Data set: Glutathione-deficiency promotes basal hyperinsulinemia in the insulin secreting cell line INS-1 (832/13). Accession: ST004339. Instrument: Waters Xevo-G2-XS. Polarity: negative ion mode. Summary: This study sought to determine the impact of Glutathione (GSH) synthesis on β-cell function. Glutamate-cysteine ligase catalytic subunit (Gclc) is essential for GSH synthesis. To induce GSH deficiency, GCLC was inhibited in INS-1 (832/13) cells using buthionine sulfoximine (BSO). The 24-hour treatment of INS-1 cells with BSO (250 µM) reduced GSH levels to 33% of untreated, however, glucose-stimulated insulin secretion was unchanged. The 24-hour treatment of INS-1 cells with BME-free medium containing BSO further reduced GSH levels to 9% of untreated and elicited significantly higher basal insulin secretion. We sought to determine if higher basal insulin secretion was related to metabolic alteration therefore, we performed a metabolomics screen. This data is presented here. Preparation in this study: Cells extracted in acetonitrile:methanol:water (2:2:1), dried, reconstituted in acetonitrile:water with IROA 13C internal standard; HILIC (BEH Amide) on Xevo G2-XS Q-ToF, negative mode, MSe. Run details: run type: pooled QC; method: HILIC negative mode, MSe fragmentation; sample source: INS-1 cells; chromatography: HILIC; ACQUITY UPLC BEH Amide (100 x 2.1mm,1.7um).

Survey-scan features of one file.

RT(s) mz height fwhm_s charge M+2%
424 628.058 2.1e5 5 1 3
424 607.655 1.7e5 5 - -
424 607.533 1.5e5 5 - -
424 503.117 1.5e5 4 1 -
425 238.891 2.4e6 4 - -
426 420.995 1.4e6 4 1 4
426 480.964 1.1e5 6 1 -
427 323.027 1.8e6 6 1 1
427 647.067 9.7e5 3 - -
427 401.005 1.2e5 4 1 -
427 382.995 8.5e4 5 1 -
428 428.026 2.1e5 4 1 2
428 424.049 1.9e5 4 1 -
428 294.082 1.3e5 4 1 3
429 300.049 1.9e5 3 1 -
429 604.058 9.2e4 5 1 -
431 613.138 5.3e5 4 1 4
431 96.965 5.2e5 7 - -
431 158.924 3.1e5 5 - -
431 401.014 1.8e5 3 1 -
431 239.173 9.6e4 8 - -
431 322.043 7.9e4 4 - -
432 238.891 3.9e6 8 - -
432 176.935 1.5e6 5 1 1
432 78.957 1.2e6 6 - -
432 414.846 5.9e5 4 1 4
432 236.901 2.3e5 8 - -
432 194.946 1.7e5 7 - -
432 334.880 1.3e5 6 1 -
432 278.948 1.1e5 5 - -
432 316.867 9.2e4 4 1 -
432 260.939 8.6e4 4 - -
435 566.123 1.3e5 7 1 11
436 565.047 9.2e5 6 - -
436 402.996 2.6e5 8 1 3
436 268.903 1.0e5 7 - -
438 604.057 2.5e5 6 1 -
439 291.084 3.5e6 4 1 1
439 303.082 1.5e5 5 - -
439 140.011 9.9e4 5 - -
439 389.049 9.4e4 4 - -
439 329.031 7.6e4 4 1 3
440 351.105 1.7e5 4 1 -
442 259.020 1.4e5 5 - -
444 588.075 1.9e5 4 1 4
444 606.073 1.4e5 10 1 4
445 426.022 4.7e6 4 1 2
445 426.229 3.1e5 4 1 -
445 354.061 1.5e5 4 1 -
445 426.402 1.0e5 4 - -
448 168.042 6.9e5 5 1 1
448 242.079 2.4e5 5 - -
448 294.082 2.2e5 9 1 2
448 449.152 7.9e4 5 1 -
454 261.071 3.3e5 6 1 4
455 286.068 9.3e4 3 - -
455 304.078 8.1e4 3 1 -
456 191.019 2.1e6 11 1 1
456 111.008 3.2e5 11 1 1
458 402.994 2.1e6 5 1 2
458 196.975 1.4e5 4 1 -
458 403.198 1.1e5 3 - -
459 890.436 8.2e4 3 3 -
462 640.139 9.6e4 4 1 9
463 1072.514 8.9e4 3 2 -
463 581.084 8.7e4 4 1 -
464 259.024 1.3e5 6 - -
466 425.080 2.5e6 4 - -
466 427.079 1.8e5 3 1 -
466 944.454 1.3e5 3 3 -
467 610.115 1.1e6 4 - -
467 852.743 1.7e5 6 3 -
468 480.981 1.9e5 6 - -
468 495.955 1.7e5 4 1 -
468 829.395 1.3e5 4 - -
468 371.928 1.2e5 3 - -
469 505.991 6.8e6 5 1 3
469 506.213 6.9e5 4 1 -
469 426.022 5.8e5 5 - -
469 338.988 5.7e5 4 - -
469 423.124 2.1e5 4 - -
469 238.891 1.7e5 4 - -
469 527.968 1.6e5 5 1 -
469 506.508 1.4e5 4 - -
469 408.010 1.0e5 4 - -
469 409.111 9.1e4 3 - -
469 405.113 8.0e4 4 - -
469 507.481 7.8e4 4 - -
470 579.028 3.3e6 3 - -
471 906.759 1.2e5 3 3 -
472 302.053 4.7e6 5 1 2
472 320.064 3.3e6 4 1 1
472 240.050 1.7e6 3 1 -
472 131.082 2.2e5 5 1 -
472 110.024 2.1e5 4 - -
472 328.047 1.5e5 4 - -
472 302.369 1.0e5 3 - -
472 447.940 1.0e5 3 - -
472 128.034 9.2e4 5 - -
472 883.418 8.6e4 4 - -
